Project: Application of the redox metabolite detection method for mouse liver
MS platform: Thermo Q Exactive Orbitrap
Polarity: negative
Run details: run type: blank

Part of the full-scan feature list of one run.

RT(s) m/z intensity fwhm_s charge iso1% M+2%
974 121.029 4.2e5 39 - - -
976 143.108 8.7e5 17 - - -
979 100.986 4.1e5 136 - - -
986 94.981 1.4e6 27 - - -
986 143.108 8.2e5 15 - - -
986 91.022 5.9e5 14 - - -
991 94.993 2.3e5 59 - - -
992 328.879 1.4e5 238 - - -
994 100.986 4.4e5 11 - - -
996 94.981 1.4e6 17 - - -
996 115.076 3.5e5 8 - - -
1003 122.968 2.2e5 21 - - -
1005 100.986 5.0e5 9 - - -
1006 91.022 5.6e5 9 - - -
1006 94.993 2.4e5 17 - - -
1008 112.986 9.4e5 18 - - -
1009 133.087 1.3e5 216 - - -
1014 94.993 2.6e5 14 - - -
1014 122.968 2.1e5 6 - - -
1018 91.022 5.9e5 6 - - -
1018 100.986 4.7e5 6 - - -
1020 121.029 4.4e5 17 - - -
1021 143.108 8.5e5 33 - - -
1021 115.076 3.7e5 35 - - -
1023 91.022 5.8e5 6 - - -
1023 93.035 1.3e5 237 - - -
1026 112.986 9.5e5 12 - - -
1027 100.986 4.7e5 11 - - -
1030 143.108 8.3e5 6 - - -
1035 112.986 8.7e5 8 - - -
1035 91.022 6.0e5 12 - - -
1039 143.108 8.1e5 11 - - -
1039 100.986 4.5e5 6 - - -
1044 115.076 3.4e5 6 - - -
1048 115.076 3.5e5 14 - - -
1053 91.022 5.8e5 14 - - -
1053 514.284 2.1e5 4 1 30 -
1053 424.982 1.3e5 3 - - -
1054 143.108 7.6e5 17 - - -
1056 135.971 3.0e5 80 - - -
1063 100.986 5.5e5 15 - - -
1066 112.986 1.3e6 11 - - -
1066 265.148 1.3e6 3 1 12 4
1066 514.284 4.6e5 3 1 30 -
1066 115.076 3.3e5 9 - - -
1066 424.982 2.1e5 3 1 8 -
1066 524.975 2.1e5 3 1 12 -
1066 324.988 1.2e5 3 - - -
1068 91.022 5.3e5 18 1 4 -
1069 143.108 8.0e5 14 - - -
1069 121.029 4.0e5 44 - - -
1071 394.965 2.7e5 6 - - -
1072 100.986 5.4e5 9 - - -
1072 115.076 3.3e5 6 - - -
1072 135.971 2.2e5 9 - - -
1074 188.939 3.9e5 261 - - -
1074 140.978 2.4e5 207 - - -
1078 312.914 1.7e5 167 - - -
1080 514.284 4.0e5 4 1 31 -
1080 424.982 1.6e5 4 - - -
1080 265.148 1.0e6 4 1 12 4
1080 94.993 3.5e5 63 - - -
1080 311.169 1.7e5 5 1 14 -
1080 324.988 1.0e5 4 - - -
1081 122.968 2.8e5 106 - - -
1083 294.904 2.8e5 179 - - -
1085 228.932 6.9e5 241 - - -
1085 440.861 1.5e5 66 - - -
1086 143.108 7.9e5 121 - - -
1086 91.022 5.5e5 6 - - -
1088 162.960 4.9e5 329 - - -
1088 115.076 3.6e5 21 - - -
1088 400.868 3.4e5 81 - - -
1091 112.986 9.7e5 11 - - -
1091 265.148 7.6e5 3 1 14 4
1091 514.284 3.8e5 3 1 35 -
1091 424.982 2.2e5 3 - - -
1091 324.988 1.8e5 6 - - -
1091 506.832 1.1e5 47 - - -
1091 268.924 1.1e5 92 - - -
1092 89.024 4.4e5 119 - - -
1092 121.029 4.0e5 33 - - -
1092 184.968 1.4e5 317 - - -
1094 334.896 3.9e5 160 - - -
1094 206.950 2.6e5 335 - - -
1096 394.965 3.5e5 6 1 15 10
1097 112.986 8.3e5 6 - - -
1097 115.040 1.7e5 107 - - -
1103 112.986 9.2e5 9 - - -
1103 100.986 6.9e5 38 - - -
1103 115.076 3.4e5 14 - - -
1104 394.965 4.3e5 3 1 14 -
1109 91.022 5.3e5 8 - - -
1113 112.986 8.7e5 17 - - -
1113 115.076 3.3e5 9 - - -
1115 121.029 3.8e5 18 - - -
1115 244.906 1.1e5 87 - - -
1119 100.986 5.6e5 11 - - -
1125 265.148 1.7e5 3 - - -
1131 115.076 3.4e5 35 - - -
1131 310.878 1.2e5 71 - - -
1133 94.993 3.8e5 18 - - -
1133 89.024 3.6e5 23 - - -
1140 91.022 5.5e5 8 - - -
1140 121.029 3.4e5 9 - - -
1142 94.993 3.8e5 6 - - -
1142 120.972 1.2e5 180 - - -
1145 265.148 1.7e5 3 1 16 -
1145 514.284 1.1e5 3 1 25 -
1152 94.993 4.1e5 11 - - -
1155 394.965 1.5e6 3 1 15 8
1155 364.991 1.4e5 3 - - -
1155 306.985 1.1e5 3 - - -
1155 100.986 5.4e5 12 - - -
1155 514.284 3.1e5 3 1 27 -
1155 424.982 1.6e5 3 - - -
1155 224.060 1.1e5 5 - - -
1157 325.184 2.7e6 3 1 17 4
1157 311.169 2.3e6 3 1 17 -
1157 339.200 1.5e6 3 1 19 -
1157 265.148 1.4e6 3 1 14 4
1157 255.233 1.1e6 3 1 16 -
1157 112.986 8.6e5 11 - - -
1157 116.929 8.4e5 6 - - -
1157 297.153 6.1e5 3 - - -
1157 91.022 4.8e5 9 - - -
1157 283.264 4.5e5 3 1 17 -
1157 121.030 4.1e5 24 - - -
1157 89.024 4.0e5 29 - - -
1157 96.960 3.6e5 6 - - -
1157 118.942 1.4e5 5 - - -
1157 241.217 1.3e5 11 - - -
1157 137.036 1.2e5 8 - - -
1157 153.997 1.1e5 17 - - -
1157 187.098 1.1e5 9 - - -
1166 100.986 4.3e5 12 - - -
1170 91.022 5.0e5 5 - - -
1174 116.929 2.8e5 15 - - -
1175 112.986 7.8e5 11 - - -
1175 115.076 3.2e5 17 - - -
1175 146.966 2.8e5 39 - - -
1177 89.024 3.4e5 23 - - -
1180 265.148 1.3e5 5 1 15 -
1184 91.022 5.3e5 27 - - -
1186 94.981 1.3e6 24 - - -
1186 94.993 4.2e5 15 - - -
1187 100.986 5.0e5 9 - - -
1192 394.965 4.0e5 3 1 12 8
1195 115.076 3.3e5 20 - - -
1196 94.993 4.0e5 9 - - -
1201 100.986 5.5e5 14 - - -
1202 294.904 2.4e5 71 - - -
1204 91.022 4.9e5 15 - - -
1207 400.868 2.6e5 48 - - -
1207 265.148 1.3e5 5 1 10 -
1207 440.861 1.2e5 40 - - -
1208 334.896 2.9e5 70 - - -
1210 100.986 5.9e5 9 - - -
1210 94.993 4.0e5 5 - - -
1211 312.914 1.3e5 65 - - -
1216 112.986 7.5e5 6 - - -
1216 265.148 1.4e5 6 1 13 -
1216 514.285 1.1e5 3 1 33 -
1219 94.993 3.9e5 14 - - -
1219 115.076 3.1e5 15 - - -
1226 146.966 3.9e5 29 - - -
1228 94.981 1.2e6 39 - - -
1228 91.022 5.0e5 8 - - -
1232 112.986 7.6e5 18 - - -
1232 115.076 3.1e5 12 - - -
1235 394.965 5.3e5 4 - - -
1235 90.971 2.1e5 124 - - -
1237 265.148 2.2e5 3 - - -
1237 514.285 1.3e5 5 - - -
1240 94.993 4.1e5 6 - - -
1244 265.148 1.0e5 6 1 12 -
1246 394.965 7.7e5 5 1 15 9
1250 112.986 7.3e5 9 - - -
1250 91.022 5.3e5 15 - - -
1250 94.993 3.9e5 11 - - -
